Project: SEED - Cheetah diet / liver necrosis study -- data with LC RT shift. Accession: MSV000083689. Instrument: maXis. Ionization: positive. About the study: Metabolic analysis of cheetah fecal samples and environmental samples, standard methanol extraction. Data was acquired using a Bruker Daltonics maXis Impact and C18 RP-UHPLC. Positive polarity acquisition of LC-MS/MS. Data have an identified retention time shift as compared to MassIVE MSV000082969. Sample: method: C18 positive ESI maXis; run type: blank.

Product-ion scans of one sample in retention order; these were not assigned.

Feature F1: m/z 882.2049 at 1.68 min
261.183;999
262.188;74
263.164;65
622.033;53
644.011;755
645.016;183

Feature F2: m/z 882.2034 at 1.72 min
259.022;38
261.184;999
262.189;162
279.193;52
644.010;880
645.006;103

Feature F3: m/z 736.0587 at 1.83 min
115.035;93
130.999;65
149.011;57
167.023;54
622.029;200
644.008;999
645.012;149

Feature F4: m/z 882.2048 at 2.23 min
261.183;999
262.185;186
644.009;837
645.010;148
713.960;37

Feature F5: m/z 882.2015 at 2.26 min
223.049;93
261.183;906
262.186;159
644.011;999
645.020;171
695.958;50

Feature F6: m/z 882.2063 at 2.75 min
261.182;999
262.185;135
644.012;911
645.026;50

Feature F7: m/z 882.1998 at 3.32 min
259.019;52
261.182;999
262.187;146
622.039;87
644.009;714
645.016;88
713.968;54

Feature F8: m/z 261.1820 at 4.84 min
98.974;111
116.004;78
124.001;48
131.001;999
149.013;588
166.979;59
223.050;61

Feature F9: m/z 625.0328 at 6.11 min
331.952;17
393.969;26
413.975;16
455.988;20
475.996;25
477.991;45
540.006;120
558.018;38
622.029;999
623.031;165

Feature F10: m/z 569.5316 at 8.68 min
313.287;63
317.249;73
551.519;65
552.531;81
569.535;999

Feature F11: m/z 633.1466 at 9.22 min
355.068;49
357.068;55
633.153;999

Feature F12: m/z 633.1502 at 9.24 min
223.063;18
268.995;18
287.011;26
299.068;29
300.059;19
355.070;37
356.069;36
357.066;54
373.099;18
633.150;999

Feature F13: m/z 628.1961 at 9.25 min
223.067;420
225.044;218
281.053;225
285.011;369
286.009;190
299.063;453
355.070;999
356.071;454
359.030;200
371.101;207

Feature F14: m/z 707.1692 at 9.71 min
223.065;19
225.056;19
281.053;18
301.058;19
355.071;34
356.070;36
357.067;68
358.077;25
361.029;21
707.169;999

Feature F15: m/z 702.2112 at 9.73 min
223.065;460
225.044;240
281.052;233
285.011;347
299.065;324
355.070;999
356.069;452
359.032;300
371.101;275
429.090;308

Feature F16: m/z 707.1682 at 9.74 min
225.063;25
283.052;21
287.007;23
299.070;28
341.019;22
355.071;53
356.070;40
357.072;51
361.022;28
707.169;999

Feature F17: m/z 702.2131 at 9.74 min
223.065;577
225.046;210
281.052;212
285.011;230
299.063;371
341.014;176
355.071;999
356.071;401
357.072;169
359.026;507

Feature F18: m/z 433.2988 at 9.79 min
164.985;384
179.001;999
180.980;386
194.997;689
197.012;498
198.990;250
210.991;303
213.007;613
214.987;331
229.002;724

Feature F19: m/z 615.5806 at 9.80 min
539.993;44
615.577;999

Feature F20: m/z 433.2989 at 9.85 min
164.987;480
179.002;999
180.981;377
194.995;606
196.975;169
197.011;670
210.990;414
213.008;629
214.988;211
229.002;514

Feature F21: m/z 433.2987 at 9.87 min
164.985;597
179.001;999
180.982;426
194.996;637
197.011;542
198.992;344
210.991;250
213.007;817
214.986;479
229.002;750

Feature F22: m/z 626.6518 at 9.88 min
352.947;55
477.000;50
478.996;58
540.010;52
541.007;162
559.017;74
622.025;70
623.033;999
624.033;888
625.034;82

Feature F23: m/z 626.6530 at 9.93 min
190.900;39
394.971;45
478.995;36
540.011;68
541.009;126
542.006;73
559.026;40
623.031;999
624.034;637
625.034;110

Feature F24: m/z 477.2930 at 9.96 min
121.013;68
147.117;55
251.047;91
253.043;999
254.049;104
309.105;588
310.109;129
363.174;62
365.169;363
366.171;72

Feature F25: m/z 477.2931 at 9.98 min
91.053;65
147.118;75
171.013;73
253.043;999
254.047;108
309.105;560
310.105;147
363.173;76
365.166;413
366.172;120

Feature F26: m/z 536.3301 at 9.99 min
253.043;500
281.296;197
282.279;999
283.281;211
299.306;151
309.106;653
327.117;102
365.169;790
366.172;117
499.273;116

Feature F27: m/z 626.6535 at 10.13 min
190.900;51
455.984;43
478.003;74
541.010;123
542.012;84
559.020;58
622.034;57
623.030;999
624.031;724
625.031;95

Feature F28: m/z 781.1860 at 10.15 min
223.064;59
224.063;29
285.012;32
341.018;29
355.070;105
356.069;85
357.068;79
373.099;38
431.081;38
781.188;999

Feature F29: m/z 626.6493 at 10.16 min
190.902;82
289.941;47
477.994;59
541.008;206
542.009;75
559.027;61
622.031;61
623.034;999
624.033;697
625.039;97

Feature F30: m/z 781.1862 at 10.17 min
223.063;46
285.010;33
299.062;87
355.070;86
356.069;91
357.068;93
359.027;37
361.028;37
371.102;31
781.188;999

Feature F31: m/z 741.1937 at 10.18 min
149.044;323
167.055;193
239.094;223
281.052;458
299.063;999
300.061;240
341.019;207
355.070;211
359.029;519
415.036;254

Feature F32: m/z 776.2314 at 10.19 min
223.063;306
281.052;145
285.015;161
299.062;335
341.017;181
355.070;999
356.071;346
359.029;265
371.102;282
429.085;147

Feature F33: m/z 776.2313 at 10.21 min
223.063;204
281.050;159
285.010;185
299.060;319
355.070;999
356.073;271
357.070;183
359.028;456
371.101;238
429.091;159

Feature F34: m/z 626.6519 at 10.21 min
331.960;53
478.994;75
480.001;51
540.004;58
541.008;197
542.008;140
622.024;52
623.033;999
624.034;612
625.043;67

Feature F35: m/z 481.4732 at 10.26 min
198.184;175
225.233;140
226.215;999
227.221;134
243.244;97
281.298;143
282.279;798
283.285;199
299.306;222
310.310;165

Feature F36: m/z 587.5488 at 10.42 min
587.408;10
587.449;9
587.549;999

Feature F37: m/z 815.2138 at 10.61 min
149.045;247
221.085;243
225.040;197
239.093;326
281.051;275
299.062;610
355.069;999
356.070;390
357.069;310
359.031;242

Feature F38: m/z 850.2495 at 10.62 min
223.063;250
281.053;194
299.061;243
341.021;173
355.070;999
356.070;334
357.067;211
359.030;335
371.101;329
429.089;204

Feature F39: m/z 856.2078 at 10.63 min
223.066;108
299.062;95
301.060;119
355.070;183
356.074;209
357.070;282
359.029;91
361.032;88
371.100;118
856.211;999

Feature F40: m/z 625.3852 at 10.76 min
393.971;33
413.977;24
455.988;27
475.993;34
477.990;52
540.006;130
541.010;29
558.016;40
622.029;999
623.031;261

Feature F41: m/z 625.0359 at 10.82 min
393.971;32
415.973;16
455.987;23
475.996;26
477.990;45
540.006;131
541.007;19
558.016;40
622.029;999
623.032;175

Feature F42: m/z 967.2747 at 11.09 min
239.094;214
285.010;205
299.061;264
355.070;999
356.071;357
357.069;177
359.031;237
371.100;373
429.090;346
430.087;238

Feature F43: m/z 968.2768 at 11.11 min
239.095;277
299.062;233
341.020;160
355.069;999
356.070;209
357.071;203
359.030;512
371.101;414
429.087;397
430.095;377

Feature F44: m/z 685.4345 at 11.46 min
115.966;45
685.435;999

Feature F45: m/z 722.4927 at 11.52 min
495.267;340
496.271;154
551.330;289
552.336;126
607.390;338
608.394;119
663.453;265
664.459;101
685.436;999
686.438;287

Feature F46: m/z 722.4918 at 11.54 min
495.267;237
496.273;79
551.327;271
552.333;154
607.392;280
608.392;128
663.453;180
664.458;77
685.435;999
686.439;237

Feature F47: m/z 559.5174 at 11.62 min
117.959;109
559.516;999

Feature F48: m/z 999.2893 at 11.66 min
223.063;182
281.051;118
299.064;377
341.016;169
355.070;999
356.071;415
359.032;281
371.101;537
429.087;422
445.124;154

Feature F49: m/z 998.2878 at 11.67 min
223.063;185
281.051;201
299.063;304
355.070;999
356.072;534
357.072;194
359.026;276
371.102;479
372.102;194
429.088;387

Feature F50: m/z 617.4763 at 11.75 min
393.972;309
413.977;168
415.969;182
455.983;176
475.996;173
477.991;185
540.006;880
558.021;293
559.517;999
560.517;378

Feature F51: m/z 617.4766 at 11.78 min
393.969;157
413.975;164
455.985;247
475.993;196
477.989;332
540.006;903
558.016;337
559.518;999
560.522;480
615.576;143

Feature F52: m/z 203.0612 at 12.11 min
130.062;59
131.062;104
159.093;188
163.031;154
164.041;143
174.141;55
188.039;276
203.064;999
